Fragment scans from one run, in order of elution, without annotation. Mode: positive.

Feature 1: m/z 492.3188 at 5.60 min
vs over 50%: m/z 307.094 363.160
s 15 to 50%: m/z 251.025 364.164 419.228
m 4 to 15%: m/z 252.031 308.093 420.225 441.213
w up to 4%: m/z 104.948

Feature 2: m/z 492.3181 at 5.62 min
vs over 50%: m/z 363.160
s 15 to 50%: m/z 251.027 307.091 364.163 419.227
m 4 to 15%: m/z 104.949 186.970 308.096 420.228 475.290

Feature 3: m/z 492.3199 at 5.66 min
vs over 50%: m/z 307.095 363.159
s 15 to 50%: m/z 251.025 364.163 419.227
m 4 to 15%: m/z 104.948 176.037 186.965 308.095 475.295

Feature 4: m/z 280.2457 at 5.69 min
vs over 50%: m/z 117.030 278.175
s 15 to 50%: m/z 97.036

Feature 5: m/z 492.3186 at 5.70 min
vs over 50%: m/z 307.092 363.161
s 15 to 50%: m/z 251.022 364.164
m 4 to 15%: m/z 104.947 128.913 186.968 244.930 365.168 419.231

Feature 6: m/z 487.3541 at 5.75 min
vs over 50%: m/z 487.356
s 15 to 50%: m/z 186.967 363.159
m 4 to 15%: m/z 104.948 268.983 307.095 345.225 419.227 485.104

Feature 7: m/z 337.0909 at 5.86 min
vs over 50%: m/z 104.949
s 15 to 50%: m/z 186.962 337.089
m 4 to 15%: m/z 90.929 97.021 149.034 175.003 176.037 184.861 335.204

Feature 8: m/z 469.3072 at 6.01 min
vs over 50%: m/z 469.310
m 4 to 15%: m/z 104.949 177.057 184.860 222.945 223.064 266.875 467.226

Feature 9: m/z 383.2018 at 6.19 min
vs over 50%: m/z 301.194
s 15 to 50%: m/z 104.951
m 4 to 15%: m/z 184.858 217.085 302.201

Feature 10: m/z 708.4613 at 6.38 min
vs over 50%: m/z 708.459
m 4 to 15%: m/z 163.977 185.963 287.178 401.196 466.223 523.467 549.485 564.501 705.516

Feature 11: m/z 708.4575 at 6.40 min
vs over 50%: m/z 708.458
s 15 to 50%: m/z 401.196 564.506
m 4 to 15%: m/z 167.948 181.966 184.862 185.962 287.179 466.227 549.486

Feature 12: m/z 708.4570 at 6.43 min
vs over 50%: m/z 708.461
s 15 to 50%: m/z 564.506
m 4 to 15%: m/z 163.976 167.947 181.963 184.863 401.196 466.223 523.465 549.489

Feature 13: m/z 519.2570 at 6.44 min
vs over 50%: m/z 519.259
m 4 to 15%: m/z 184.859 186.968
w up to 4%: m/z 118.937 181.059 445.366 459.371 517.306 517.365 517.464

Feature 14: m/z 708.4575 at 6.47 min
vs over 50%: m/z 708.456
m 4 to 15%: m/z 120.927 163.978 185.960 287.182 401.197 466.226 523.469 549.485 564.502

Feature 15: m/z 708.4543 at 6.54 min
vs over 50%: m/z 708.461
s 15 to 50%: m/z 163.976 167.947 564.506
m 4 to 15%: m/z 184.861 287.179 466.223 523.465 535.480 557.452

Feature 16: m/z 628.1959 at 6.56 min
vs over 50%: m/z 223.040 299.044 355.058
s 15 to 50%: m/z 225.018 284.990 356.060 359.015 371.090
m 4 to 15%: m/z 224.040 357.054

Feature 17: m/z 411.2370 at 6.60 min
vs over 50%: m/z 329.228
s 15 to 50%: m/z 330.231
m 4 to 15%: m/z 104.948 123.001 167.039 184.857 235.105 409.208
w up to 4%: m/z 166.942 265.082

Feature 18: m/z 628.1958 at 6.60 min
vs over 50%: m/z 223.039 299.046 355.058
s 15 to 50%: m/z 225.020 284.990 300.045 356.059 357.052 359.015 371.091

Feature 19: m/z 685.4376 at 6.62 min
vs over 50%: m/z 685.438
s 15 to 50%: m/z 163.976 523.469 643.430
m 4 to 15%: m/z 120.926 184.862 519.258 524.472 545.449 644.435

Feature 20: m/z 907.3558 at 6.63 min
vs over 50%: m/z 907.357
m 4 to 15%: m/z 247.147 708.452 765.480 886.386
w up to 4%: m/z 198.949 284.798 740.471 741.447 887.372

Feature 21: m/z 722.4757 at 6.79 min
vs over 50%: m/z 181.966 685.439 722.474
s 15 to 50%: m/z 665.415 686.441
m 4 to 15%: m/z 199.980 337.094 401.196 423.177 666.417

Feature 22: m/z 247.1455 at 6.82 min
vs over 50%: m/z 124.048
s 15 to 50%: m/z 104.950 148.050 184.861
m 4 to 15%: m/z 80.899 107.018 164.893 165.081 166.976

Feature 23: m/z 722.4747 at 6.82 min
vs over 50%: m/z 685.441 722.474
s 15 to 50%: m/z 181.966 665.419 686.442
m 4 to 15%: m/z 194.975 287.180 401.194 423.182 666.419

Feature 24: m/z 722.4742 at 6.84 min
vs over 50%: m/z 685.438 722.473
s 15 to 50%: m/z 181.966 665.413 686.440
m 4 to 15%: m/z 184.860 401.196 423.186 480.240 666.423

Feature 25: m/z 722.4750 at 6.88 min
vs over 50%: m/z 685.439 722.473
s 15 to 50%: m/z 181.967 665.411 686.440
m 4 to 15%: m/z 199.981 401.195 423.183 480.239 666.427

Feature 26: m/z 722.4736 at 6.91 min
vs over 50%: m/z 181.966 685.439 722.476
s 15 to 50%: m/z 665.417 686.443
m 4 to 15%: m/z 184.862 198.951 401.198 423.183 666.424

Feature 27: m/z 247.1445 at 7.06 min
vs over 50%: m/z 124.048
s 15 to 50%: m/z 148.053
m 4 to 15%: m/z 80.899 83.012 104.949 107.016 149.057 184.862
w up to 4%: m/z 125.053

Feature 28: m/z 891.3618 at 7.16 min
vs over 50%: m/z 891.361
w up to 4%: m/z 229.117 415.132 500.206 519.252 708.441 722.466 748.495 751.454 887.722

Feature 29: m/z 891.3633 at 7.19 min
vs over 50%: m/z 891.361
m 4 to 15%: m/z 722.463
w up to 4%: m/z 184.861 200.831 297.125 347.779 407.245 415.143 723.472 749.492

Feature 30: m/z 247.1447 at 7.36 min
vs over 50%: m/z 124.047
s 15 to 50%: m/z 148.053
m 4 to 15%: m/z 80.899 83.012 104.950 107.016 125.051 165.081 166.975 184.860

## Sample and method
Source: Paenibacillus peoriae
Instrument: impact HD
This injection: setting: growth temperature 30 C; medium: DSMZ medium 514; extract: water; strain: DSM 8320
Dataset: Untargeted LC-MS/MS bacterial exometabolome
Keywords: Natural products
